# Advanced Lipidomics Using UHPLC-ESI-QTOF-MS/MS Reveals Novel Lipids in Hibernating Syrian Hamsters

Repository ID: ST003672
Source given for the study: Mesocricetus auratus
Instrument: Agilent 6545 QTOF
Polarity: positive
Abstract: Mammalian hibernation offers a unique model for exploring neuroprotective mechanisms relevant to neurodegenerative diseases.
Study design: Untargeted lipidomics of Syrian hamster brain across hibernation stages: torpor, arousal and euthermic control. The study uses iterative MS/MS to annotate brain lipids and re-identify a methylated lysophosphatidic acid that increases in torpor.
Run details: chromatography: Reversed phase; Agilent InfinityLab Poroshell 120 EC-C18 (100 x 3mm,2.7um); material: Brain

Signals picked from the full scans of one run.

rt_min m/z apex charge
17.79 311.007 4.5e2 -
17.81 234.185 5.0e2 -
17.82 688.520 4.5e2 -
17.82 243.978 4.5e2 -
17.83 377.330 6.4e2 -
17.83 227.001 5.4e2 -
17.83 350.326 4.9e2 -
17.84 178.134 5.4e2 -
17.88 100.076 4.7e2 -
17.88 182.166 4.6e2 -
17.88 327.002 4.5e2 -
17.89 647.459 6.8e2 -
17.89 159.000 5.2e2 -
17.89 285.335 5.2e2 -
17.90 977.922 5.4e2 -
17.90 198.993 5.1e2 -
17.92 768.987 5.5e2 -
17.92 660.991 4.7e2 -
17.93 184.979 5.4e2 -
17.93 607.018 4.5e2 -
17.93 242.284 4.9e2 -
17.95 644.995 5.7e2 -
17.96 186.995 1.2e3 -
17.96 546.997 1.1e3 -
17.96 351.002 7.5e2 -
17.96 670.991 7.3e2 -
17.96 405.010 6.8e2 -
17.96 515.009 6.7e2 -
17.96 629.002 4.7e2 -
17.96 226.989 4.6e2 -
17.96 639.002 4.5e2 -
17.96 449.000 1.1e3 -
17.96 531.004 1.1e3 -
17.96 269.035 9.8e2 -
17.96 433.006 8.8e2 -
17.96 572.992 8.2e2 -
17.96 752.992 4.9e2 -
17.97 654.995 9.0e2 -
17.97 392.992 6.4e2 -
17.97 556.998 5.0e2 -
17.98 228.984 1.1e3 -
17.98 164.129 9.5e2 -
17.98 242.977 7.0e2 -
17.98 103.956 5.1e2 -
17.99 104.108 8.5e2 -
17.99 106.966 7.3e2 -
18.00 188.969 5.4e2 -
18.01 818.592 1.0e3 1
18.01 846.622 4.8e2 1
18.01 395.412 5.1e2 -
18.01 206.910 4.9e2 -
18.02 248.898 6.5e2 -
18.02 306.854 5.5e2 -
18.03 844.609 8.8e2 1
18.03 215.224 7.4e2 -
18.05 106.905 1.2e3 -
18.06 108.904 1.1e3 -
18.09 227.223 5.4e2 -
18.09 132.077 5.1e2 -
18.14 228.180 4.6e2 -
18.14 184.073 7.6e2 -
18.14 258.182 4.6e2 -
18.15 100.076 4.4e2 -
18.17 230.958 5.0e2 -
18.19 157.109 4.7e2 -
18.19 162.113 5.3e2 -
18.19 124.112 4.6e2 -
18.21 663.453 4.6e2 -
18.21 721.509 4.4e2 -
18.25 148.954 4.8e2 -
18.25 157.108 4.6e2 -
18.27 155.975 4.5e2 -
18.32 663.454 1.6e3 -
18.32 132.077 1.5e3 -
18.32 104.107 1.2e3 -
18.35 188.969 4.6e2 -
18.38 226.134 4.9e2 -
18.39 300.202 5.2e2 -
18.41 100.076 4.4e2 -
18.43 254.138 5.7e2 -
18.45 175.119 1.2e3 -
18.45 198.184 4.5e2 -
18.52 157.108 4.7e2 -
18.57 206.916 4.6e2 -
18.65 198.184 4.6e2 -
18.65 208.132 4.5e2 -
18.72 100.075 4.8e2 -
18.74 258.181 5.1e2 -
18.76 399.316 4.8e2 -
18.77 138.128 5.2e2 -
18.77 162.113 4.5e2 -
18.79 476.306 4.9e2 -
18.89 124.112 4.8e2 -
18.92 384.295 4.6e2 -
18.93 316.234 4.8e2 -
